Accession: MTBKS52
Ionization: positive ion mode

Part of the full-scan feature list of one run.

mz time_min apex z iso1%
154.976 13.35 6.7e1 - -
111.523 13.37 7.5e1 - -
143.000 13.37 2.4e1 - -
112.523 13.38 3.9e1 - -
284.915 13.38 3.0e1 - -
156.990 13.38 2.0e1 - -
126.968 13.39 1.2e1 - -
254.915 13.39 7.1e0 - -
141.002 13.39 4.4e1 - -
113.974 13.39 2.0e1 - -
142.992 13.39 1.9e1 - -
110.024 13.40 5.9e1 - -
113.021 13.40 4.3e1 - -
143.964 13.41 7.0e1 - -
101.506 13.41 6.4e0 - -
149.948 13.41 5.8e0 - -
139.990 13.43 5.0e1 - -
102.037 13.43 9.3e0 - -
140.993 13.44 5.3e1 - -
113.017 13.46 4.8e1 - -
137.969 13.46 1.5e1 - -
110.019 13.48 5.4e1 - -
130.977 13.48 1.1e1 - -
241.892 13.50 3.2e1 - -
125.963 13.50 1.0e1 - -
119.022 13.50 8.0e0 - -
412.396 13.51 9.1e0 - -
143.968 13.53 7.3e1 - -
112.521 13.53 4.3e1 - -
128.960 13.54 9.1e0 - -
602.552 13.54 7.7e0 - -
138.966 13.56 9.1e0 - -
142.999 13.56 2.1e1 - -
125.967 13.56 1.8e1 - -
185.983 13.56 1.2e1 - -
243.888 13.57 3.1e1 - -
224.992 13.57 2.5e1 - -
108.024 13.57 1.4e1 - -
137.975 13.58 1.4e1 - -
146.977 13.59 9.3e0 - -
186.984 13.60 9.5e1 - -
141.970 13.60 7.6e1 - -
142.989 13.61 1.9e1 - -
166.982 13.62 7.2e0 - -
165.993 13.65 3.2e1 - -
154.997 13.66 1.8e1 - -
101.505 13.66 8.1e0 - -
143.967 13.66 6.3e1 - -
341.270 13.66 1.0e1 - -
336.348 13.66 1.0e1 - -
580.566 13.67 1.5e1 - -
450.393 13.67 1.1e1 - -
478.445 13.67 8.3e0 - -
131.538 13.67 7.1e0 - -
624.576 13.69 6.1e0 - -
139.994 13.71 6.2e1 - -
113.018 13.71 4.8e1 - -
158.975 13.71 4.2e1 - -
126.973 13.71 1.1e1 - -
172.991 13.72 1.4e1 - -
188.003 13.72 5.1e0 - -
113.965 13.72 2.2e1 - -
143.963 13.74 5.7e1 - -
674.643 13.76 9.7e0 - -
670.628 13.76 9.1e0 - -
284.950 13.77 1.9e1 - -
606.659 13.77 9.1e0 - -
100.013 13.77 1.7e1 - -
114.016 13.77 1.1e1 - -
465.377 13.77 6.1e0 - -
140.999 13.79 5.7e1 - -
154.974 13.79 5.1e1 - -
188.980 13.79 9.7e0 - -
341.257 13.79 9.2e0 - -
112.519 13.81 4.2e1 - -
476.453 13.81 1.2e1 - -
101.505 13.81 9.1e0 - -
336.335 13.81 8.1e0 - -
139.004 13.81 7.1e0 - -
142.990 13.82 2.2e1 - -
110.973 13.82 8.4e0 - -
154.976 13.83 5.1e1 - -
145.958 13.83 2.7e1 - -
478.419 13.83 1.3e1 - -
490.418 13.83 8.1e0 - -
525.491 13.83 8.1e0 - -
286.918 13.84 1.7e1 - -
137.971 13.84 1.1e1 - -
746.563 13.84 6.1e0 - -
439.422 13.85 1.0e1 - -
108.965 13.85 4.1e0 - -
110.020 13.86 5.7e1 - -
188.987 13.87 1.7e1 - -
504.428 13.88 1.1e1 - -
620.609 13.89 1.1e1 - -
139.990 13.91 5.1e1 - -
464.410 13.91 1.4e1 - -
140.995 13.92 4.5e1 - -
243.882 13.92 2.4e1 - -
286.907 13.92 1.9e1 - -
224.994 13.94 3.0e1 - -
114.013 13.95 1.8e1 - -
101.010 13.95 1.3e1 - -
100.512 13.96 8.0e1 - -
100.007 13.96 1.5e1 - -
282.919 13.96 1.1e1 - -
137.969 13.96 1.1e1 - -
139.993 13.97 5.5e1 - -
554.557 13.97 1.8e1 - -
158.967 13.98 3.5e1 - -
628.571 13.98 1.1e1 - -
143.965 14.00 7.1e1 - -
101.075 14.00 4.4e1 - -
284.917 14.00 3.2e1 - -
286.905 14.03 1.8e1 - -
496.496 14.03 1.3e1 - -
140.950 14.04 1.4e1 - -
141.000 14.05 4.7e1 - -
100.017 14.05 2.0e1 - -
186.988 14.05 9.8e1 - -
112.517 14.06 5.1e1 - -
165.985 14.06 2.6e1 - -
188.983 14.06 1.6e1 - -
502.424 14.06 1.4e1 - -
144.989 14.07 2.2e1 - -
426.414 14.07 1.1e1 - -
570.508 14.08 1.7e1 - -
139.995 14.09 5.7e1 - -
101.076 14.09 4.3e1 - -
195.978 14.09 1.0e1 - -
158.967 14.10 3.8e1 - -
531.405 14.11 3.0e1 - -
243.893 14.12 3.0e1 - -
579.542 14.12 1.2e1 - -
137.969 14.12 1.1e1 - -
592.557 14.15 2.4e1 - -
185.991 14.15 1.3e1 - -
110.022 14.16 4.9e1 - -
546.518 14.16 1.7e1 - -
590.585 14.16 2.0e1 - -
467.448 14.16 1.3e1 - -
154.974 14.17 3.5e1 - -
355.279 14.17 2.2e1 - -
660.646 14.17 1.2e1 - -
225.985 14.17 9.1e0 - -
114.019 14.18 1.7e1 - -
140.959 14.19 1.2e1 - -
355.287 14.20 2.3e1 - -
145.972 14.21 2.1e1 - -
694.700 14.22 1.1e1 - -
531.411 14.24 6.5e1 - -
102.083 14.25 7.1e0 - -
439.422 14.25 6.1e0 - -
512.534 14.27 1.9e1 - -
244.883 14.27 9.1e0 - -
442.429 14.28 1.9e1 - -
137.974 14.28 1.4e1 - -
711.527 14.29 3.2e1 - -
538.526 14.30 2.7e1 - -
241.875 14.30 1.8e1 - -
507.477 14.30 1.1e1 - -
139.994 14.31 5.8e1 - -
660.603 14.31 1.4e1 - -
557.441 14.32 7.3e0 - -
548.527 14.34 2.8e1 - -
101.074 14.35 4.3e1 - -
532.442 14.35 2.0e1 - -
414.402 14.35 8.1e0 - -
355.294 14.36 3.1e1 - -
580.575 14.37 3.7e1 - -
158.965 14.37 3.5e1 - -
111.522 14.38 8.9e1 - -
490.476 14.38 2.4e1 - -
142.989 14.38 2.2e1 - -
652.735 14.38 7.1e0 - -
594.587 14.39 3.0e1 - -
574.552 14.39 2.8e1 - -
530.472 14.40 2.5e1 - -
546.518 14.41 2.4e1 - -
631.611 14.41 1.5e1 - -
293.888 14.41 8.1e0 - -
624.587 14.42 1.5e1 - -
563.531 14.42 1.4e1 - -
143.962 14.43 5.9e1 - -
224.988 14.43 3.0e1 - -
355.287 14.43 3.9e1 - -
621.626 14.43 1.7e1 - -
188.977 14.43 9.1e0 - -
662.672 14.44 1.5e1 - -
146.986 14.44 1.1e1 - -
153.967 14.46 7.3e0 - -
399.314 14.47 4.1e1 - -
482.508 14.47 2.5e1 - -
114.017 14.47 1.6e1 - -
647.624 14.47 1.5e1 - -
112.518 14.48 4.7e1 - -
138.973 14.48 9.1e0 - -
101.072 14.49 5.1e1 - -
531.361 14.49 1.9e1 - -
508.538 14.50 1.8e1 - -
114.025 14.50 1.6e1 - -
663.680 14.50 1.5e1 - -
141.969 14.51 5.4e1 - -
141.000 14.52 4.8e1 - -
113.019 14.52 4.8e1 - -
454.438 14.52 2.9e1 - -
505.468 14.52 1.4e1 - -
532.500 14.53 3.7e1 - -
467.441 14.53 1.9e1 - -
487.334 14.53 1.4e1 - -
139.990 14.54 6.4e1 - -
491.446 14.54 1.5e1 - -
111.525 14.54 8.9e1 - -
520.491 14.54 4.4e1 - -
224.980 14.54 1.8e1 - -
614.562 14.55 2.9e1 - -
591.539 14.55 1.8e1 - -
466.445 14.56 2.9e1 - -
483.486 14.56 1.6e1 - -
140.994 14.57 4.4e1 - -
578.565 14.57 3.5e1 - -
646.604 14.57 2.1e1 - -
480.460 14.59 5.1e1 - -
145.970 14.59 2.9e1 - -
413.309 14.59 1.6e1 - -
143.963 14.60 6.5e1 - -
482.474 14.60 5.2e1 - -
456.438 14.60 1.9e1 - -
141.001 14.61 5.8e1 - -
142.981 14.62 1.7e1 - -
113.016 14.63 4.5e1 - -
565.535 14.63 2.7e1 - -
478.444 14.64 3.3e1 - -
551.528 14.64 2.6e1 - -
674.648 14.64 1.9e1 - -
621.661 14.64 1.9e1 - -
112.517 14.65 4.4e1 - -
592.575 14.65 4.6e1 - -
110.021 14.65 4.4e1 - -
487.371 14.65 1.3e1 - -
510.495 14.66 5.0e1 - -
468.464 14.66 4.4e1 - -
642.595 14.66 2.5e1 - -
284.917 14.68 4.3e1 - -
144.982 14.68 2.8e1 - -
399.279 14.68 1.3e1 - -
440.413 14.68 1.1e1 - -
522.508 14.70 7.0e1 - -
578.561 14.71 5.5e1 - -
504.471 14.71 3.3e1 - -
624.605 14.71 3.1e1 - -
144.990 14.71 2.5e1 - -
494.487 14.72 6.2e1 - -
514.576 14.72 1.3e1 - -
113.021 14.73 4.5e1 - -
470.481 14.73 3.3e1 - -
557.570 14.73 1.3e1 - -
568.564 14.74 4.1e1 - -
497.481 14.74 2.6e1 - -
490.437 14.74 2.2e1 - -
114.020 14.74 1.3e1 - -
671.600 14.74 1.1e1 - -
496.497 14.76 7.3e1 - -
524.515 14.76 5.2e1 - -
525.531 14.76 3.2e1 - -
531.478 14.76 2.4e1 - -
608.625 14.77 3.8e1 - -
621.604 14.77 2.5e1 - -
440.436 14.77 2.1e1 - -
516.455 14.78 2.6e1 - -
480.458 14.79 5.3e1 - -
560.527 14.79 4.6e1 - -
112.518 14.79 4.5e1 - -
666.689 14.79 2.4e1 - -
115.965 14.79 1.5e1 - -
654.603 14.80 2.4e1 - -
618.617 14.81 4.9e1 - -
650.664 14.81 4.5e1 - -
243.892 14.81 4.1e1 - -
313.894 14.81 1.8e1 - -
183.962 14.81 1.5e1 - -
355.292 14.81 1.5e1 - -
143.965 14.82 8.9e1 - -
553.546 14.82 3.1e1 - -
670.643 14.82 1.6e1 - -
552.556 14.82 7.0e1 - -
526.543 14.82 5.6e1 - -
565.546 14.82 3.1e1 - -
573.497 14.82 1.8e1 - -
645.602 14.82 1.3e1 - -
146.987 14.83 1.5e1 - -
604.563 14.85 4.4e1 - -
510.508 14.86 6.9e1 - -
538.542 14.86 6.5e1 - -
620.611 14.86 5.5e1 - -
542.584 14.86 2.9e1 - -
662.652 14.87 3.4e1 - -
692.618 14.87 1.3e1 - -
492.467 14.88 4.7e1 - -
565.568 14.88 4.1e1 - -
622.636 14.89 5.7e1 - -
145.959 14.89 3.5e1 - -
504.436 14.89 2.9e1 - -
256.936 14.89 1.4e1 - -
672.654 14.90 2.7e1 - -
452.436 14.90 2.3e1 - -
564.554 14.91 7.2e1 - -
442.481 14.92 1.8e1 - -
144.984 14.92 5.2e1 - -
676.680 14.92 3.3e1 - -
158.972 14.92 2.5e1 - -
114.020 14.93 2.4e1 - -
605.667 14.93 1.8e1 - -
536.530 14.94 9.2e1 - -
492.475 14.94 5.3e1 - -
592.590 14.95 9.0e1 - -
480.453 14.95 5.4e1 - -
139.994 14.96 8.0e1 - -
558.502 14.96 4.5e1 - -
600.570 14.96 3.3e1 - -
525.558 14.96 2.6e1 - -
145.955 14.97 3.8e1 - -
539.532 14.97 3.7e1 - -
154.991 14.97 1.9e1 - -
523.510 14.98 5.2e1 - -
602.572 14.98 4.7e1 - -
649.657 14.98 3.5e1 - -
494.482 14.98 8.5e1 - -
140.999 14.98 7.6e1 - -
466.454 14.98 3.9e1 - -
609.605 14.98 3.6e1 - -
578.570 14.99 8.4e1 - -
634.642 14.99 7.1e1 - -
618.610 14.99 6.4e1 - -
508.488 15.00 9.2e1 - -
131.536 15.00 1.6e1 - -
619.664 15.02 2.1e1 - -
506.474 15.03 7.9e1 - -
632.617 15.03 6.4e1 - -
532.501 15.03 8.0e1 - -
470.485 15.03 4.0e1 - -
485.496 15.03 1.9e1 - -
554.573 15.04 8.6e1 - -
582.602 15.04 6.6e1 - -
596.602 15.04 6.6e1 - -
579.561 15.04 4.8e1 - -
631.592 15.04 2.4e1 - -
624.648 15.05 7.6e1 - -
572.527 15.06 4.9e1 - -
468.465 15.08 5.2e1 - -
452.410 15.08 2.5e1 - -
588.555 15.09 8.2e1 - -
484.478 15.09 4.6e1 - -
665.651 15.09 3.3e1 - -
735.491 15.09 2.2e1 - -
666.681 15.09 4.5e1 - -
607.576 15.09 3.0e1 - -
591.566 15.10 5.1e1 - -
634.632 15.11 9.7e1 - -
482.462 15.11 6.5e1 - -
472.473 15.11 3.1e1 - -
457.324 15.11 1.9e1 - -
144.985 15.12 7.4e1 - -
111.280 15.12 2.2e1 - -
691.505 15.12 1.5e1 - -
525.499 15.13 3.3e1 - -
144.990 15.14 8.3e1 - -
498.506 15.14 7.1e1 - -
100.014 15.14 5.5e1 - -
142.996 15.14 4.0e1 - -
650.678 15.14 6.3e1 - -
561.529 15.14 4.2e1 - -
565.562 15.15 6.4e1 - -
690.684 15.15 4.0e1 - -
605.570 15.16 3.4e1 - -
734.754 15.17 1.4e1 - -
580.595 15.18 9.6e1 - -
590.582 15.19 9.5e1 - -
482.472 15.19 7.7e1 - -
539.544 15.19 6.8e1 - -
635.634 15.19 4.8e1 - -
608.623 15.20 9.6e1 - -
540.546 15.20 9.3e1 - -
146.991 15.20 3.9e1 - -
241.900 15.20 2.9e1 - -
111.282 15.20 2.6e1 - -
651.761 15.20 2.0e1 - -
604.579 15.20 9.1e1 - -
582.591 15.20 8.0e1 - -
101.015 15.20 3.7e1 - -
634.645 15.21 8.3e1 - -
619.602 15.23 5.3e1 - -
555.582 15.23 4.3e1 - -
643.591 15.23 2.9e1 - -
468.466 15.24 4.8e1 - -
103.962 15.24 2.5e1 - -
549.532 15.25 6.7e1 - -
527.535 15.25 4.8e1 - -
663.655 15.26 3.8e1 - -
546.517 15.27 9.4e1 - -
